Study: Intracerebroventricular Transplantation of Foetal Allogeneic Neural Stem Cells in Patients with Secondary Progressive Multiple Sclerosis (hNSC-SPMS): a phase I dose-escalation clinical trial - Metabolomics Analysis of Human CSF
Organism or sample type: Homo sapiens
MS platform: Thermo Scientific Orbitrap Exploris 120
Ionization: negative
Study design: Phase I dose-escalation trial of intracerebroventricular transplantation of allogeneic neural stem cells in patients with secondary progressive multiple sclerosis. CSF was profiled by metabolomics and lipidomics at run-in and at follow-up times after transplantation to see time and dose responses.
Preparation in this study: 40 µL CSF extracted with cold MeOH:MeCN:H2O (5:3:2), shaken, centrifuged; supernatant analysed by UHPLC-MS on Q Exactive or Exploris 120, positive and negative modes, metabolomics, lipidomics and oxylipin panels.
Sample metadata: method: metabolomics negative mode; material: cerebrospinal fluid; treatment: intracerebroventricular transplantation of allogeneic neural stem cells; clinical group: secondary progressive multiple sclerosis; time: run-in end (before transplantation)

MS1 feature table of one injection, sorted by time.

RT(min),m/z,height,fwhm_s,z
0.64,498.9901,8.1e4,2,-
0.64,199.0192,7.6e4,2,-
0.64,236.0678,7.2e4,2,-
0.64,346.0723,7.0e4,2,-
0.64,173.0456,6.9e4,2,-
0.64,445.9875,6.4e4,1,-
0.65,105.0194,9.7e5,3,-
0.65,497.0928,7.6e5,5,-
0.65,571.1117,6.0e5,4,1
0.65,140.9759,5.4e5,2,-
0.65,195.9760,3.5e5,2,-
0.65,72.9431,3.5e5,2,-
0.65,170.8294,3.3e5,2,-
0.65,193.9790,2.5e5,3,-
0.65,87.9726,2.2e5,3,-
0.65,89.9697,1.9e5,2,-
0.65,123.9493,1.5e5,1,-
0.65,197.9732,1.4e5,2,-
0.65,574.1088,1.4e5,4,-
0.65,720.1492,6.6e4,2,-
0.65,148.8639,1.3e6,1,-
0.65,204.8253,1.1e6,1,-
0.65,202.8283,8.1e5,1,-
0.65,80.9749,1.9e5,4,-
0.65,262.7840,7.8e5,1,-
0.65,154.9337,7.0e5,1,-
0.65,182.9472,5.6e5,1,-
0.65,184.9443,4.6e5,1,-
0.66,146.0459,2.9e5,4,-
0.66,332.7508,1.0e6,1,-
0.66,156.8778,4.9e5,1,-
0.66,108.9020,4.3e5,1,-
0.67,124.9914,7.6e5,5,-
0.67,205.0176,5.8e5,1,-
0.68,169.0118,1.2e6,1,-
0.68,320.9712,9.0e5,1,-
0.68,440.9984,8.8e5,3,-
0.68,219.0455,5.9e5,1,-
0.68,830.9560,4.4e5,1,-
0.68,485.0238,3.8e5,1,-
0.68,275.0540,2.6e5,1,-
0.68,358.9951,1.3e6,2,-
0.68,112.9857,1.2e6,5,-
0.68,309.0681,1.2e6,1,-
0.68,403.0834,1.2e6,1,-
0.68,391.0711,1.1e6,1,-
0.68,276.9918,1.0e6,1,-
0.68,177.0405,8.9e5,2,-
0.68,797.0414,8.5e5,1,-
0.68,325.1254,8.4e5,1,-
0.68,213.0493,7.7e5,1,-
0.68,349.0492,7.2e5,1,-
0.68,343.0622,7.0e5,1,-
0.68,567.0065,6.3e5,1,-
0.68,431.0524,6.0e5,1,-
0.68,267.0463,5.6e5,1,-
0.68,714.9548,5.3e5,1,-
0.68,523.0015,5.3e5,2,-
0.68,555.0771,4.8e5,2,-
0.68,783.0268,4.5e5,1,-
0.68,159.0299,4.4e5,1,-
0.68,484.9773,3.6e5,3,-
0.68,649.0094,3.5e5,8,-
0.68,687.0072,3.5e5,1,-
0.68,200.0540,3.1e5,1,-
0.68,377.0554,2.6e5,1,-
0.69,88.0404,1.1e6,1,-
0.69,821.0027,7.7e5,3,-
0.69,211.0823,6.2e5,1,-
0.69,473.0742,6.0e5,1,-
0.69,235.0201,5.9e5,1,-
0.69,125.0245,5.4e5,1,-
0.69,879.0448,5.3e5,1,-
0.69,903.0060,4.6e5,2,-
0.69,118.0510,3.7e5,1,-
0.69,731.0121,3.5e5,1,-
0.69,307.0647,3.3e5,1,-
0.69,806.9873,2.7e5,2,-
0.69,731.0332,2.7e5,4,-
0.69,183.0275,2.5e5,2,-
0.69,589.0720,2.4e5,1,-
0.69,170.0435,2.0e5,1,-
0.69,635.0145,1.7e5,4,-
0.69,738.9998,1.2e6,8,-
0.69,154.0622,8.2e5,2,-
0.69,121.0506,8.1e5,1,-
0.69,724.9844,6.6e5,2,-
0.69,317.0232,3.9e5,1,-
0.69,197.0317,3.9e5,1,-
0.69,83.0251,3.0e5,2,-
0.69,507.0685,2.9e5,1,-
0.69,249.0469,2.8e5,2,-
0.69,425.0654,2.6e5,1,-
0.69,74.0248,2.4e5,27,-
0.69,297.1192,8.2e5,1,-
0.69,413.0531,3.1e5,2,-
0.69,464.9593,2.0e5,8,-
0.70,245.0642,6.1e5,2,-
0.70,167.0438,2.5e5,3,-
0.70,710.9686,1.5e5,1,-
0.70,337.0154,1.2e6,1,-
0.70,165.0768,1.0e6,1,-
0.70,353.0725,9.1e5,1,-
0.70,83.0139,8.5e5,1,-
0.70,73.0295,5.6e5,2,-
0.70,157.0871,4.8e5,2,-
0.70,147.0299,2.8e5,2,-
0.70,171.1027,2.6e5,1,-
0.70,184.0592,2.5e5,2,-
0.70,480.9909,1.8e5,1,-
0.70,567.9857,1.8e5,5,-
0.71,591.0249,1.4e6,7,1
0.71,495.0061,1.2e6,7,1
0.71,642.9811,1.1e6,4,1
0.71,778.9920,8.7e5,6,-
0.71,467.0112,7.4e5,3,-
0.71,567.0273,5.3e5,3,-
0.71,709.9787,4.2e5,7,-
0.71,316.9842,3.6e5,3,-
0.71,370.9924,3.5e5,4,-
0.71,649.0301,3.2e5,6,-
0.71,549.0145,2.9e5,5,-
0.71,672.9914,2.8e5,4,-
0.71,628.9658,2.6e5,2,-
0.71,246.0748,2.6e5,3,-
0.71,740.0032,2.2e5,8,-
0.71,553.0116,2.1e5,7,-
0.71,546.9625,2.1e5,8,-
0.71,494.9487,2.0e5,6,-
0.71,613.9603,1.8e5,6,-
0.71,299.0988,1.6e5,2,-
0.71,221.0667,1.5e5,3,-
0.71,794.9872,1.4e5,3,-
0.71,256.2362,1.2e5,2,-
0.71,696.9890,1.4e6,7,1
0.71,84.9907,1.3e6,6,-
0.71,75.0088,9.0e5,6,-
0.71,493.9939,7.0e5,7,-
0.71,164.0717,6.8e5,2,-
0.71,926.9671,5.1e5,6,-
0.71,594.9899,4.4e5,2,-
0.71,620.9679,4.4e5,2,-
0.71,577.0101,3.8e5,5,-
0.71,533.9862,3.8e5,7,-
0.71,587.9802,3.3e5,6,-
0.71,572.9757,2.9e5,4,-
0.71,398.9875,2.9e5,6,-
0.71,490.9725,2.8e5,6,-
0.71,386.9429,2.6e5,3,-
0.71,382.9560,2.3e5,7,-
0.71,822.9824,2.3e5,2,-
0.71,428.9769,2.3e5,4,-
0.71,525.0166,2.2e5,4,-
0.71,673.0280,2.0e5,3,-
0.71,241.0565,1.7e5,2,-
0.72,600.9709,7.9e5,7,-
0.72,436.9642,6.1e5,8,-
0.72,579.9665,5.8e5,6,-
0.72,497.9632,3.1e5,6,-
0.72,512.9866,2.8e5,6,-
0.72,707.9436,2.8e5,2,-
0.72,772.9063,2.7e5,6,-
0.72,74.9619,2.4e5,4,-
0.72,326.9663,2.4e5,4,-
0.72,764.9765,2.4e5,2,-
0.72,750.9805,2.2e5,7,-
0.72,641.4659,1.9e5,2,-
0.72,936.9121,1.9e5,3,-
0.72,597.9460,1.8e5,4,-
0.72,654.9787,1.6e5,3,-
0.72,553.9469,1.4e5,2,-
0.72,668.9592,1.1e5,2,-
0.72,518.9674,8.0e5,6,-
0.72,688.9731,6.0e5,6,-
0.72,950.9279,4.0e5,6,-
0.72,870.9403,3.1e5,5,-
0.72,221.0019,2.8e5,5,-
0.72,288.9894,2.7e5,5,-
0.72,658.9758,2.4e5,6,-
0.72,544.9637,2.3e5,4,-
0.72,633.9557,2.0e5,2,-
0.72,712.9840,2.0e5,2,-
0.72,926.8820,1.5e5,2,-
0.73,303.0051,1.3e6,5,-
0.73,248.9968,1.3e6,6,-
0.73,584.9394,5.7e5,6,-
0.73,624.9318,3.4e5,7,-
0.73,909.9239,2.3e5,6,-
0.73,590.9886,1.9e5,5,-
0.73,668.9365,1.9e5,2,-
0.73,614.9581,3.7e5,5,-
0.73,659.9247,3.1e5,6,-
0.73,758.9080,2.5e5,5,-
0.73,676.9646,1.7e5,2,-
0.74,606.9705,1.1e6,6,-
0.74,524.9674,9.1e5,6,-
0.74,182.9887,7.8e5,10,-
0.74,884.9566,6.3e5,6,-
0.74,264.0158,6.0e5,7,-
0.74,611.9433,5.1e5,6,-
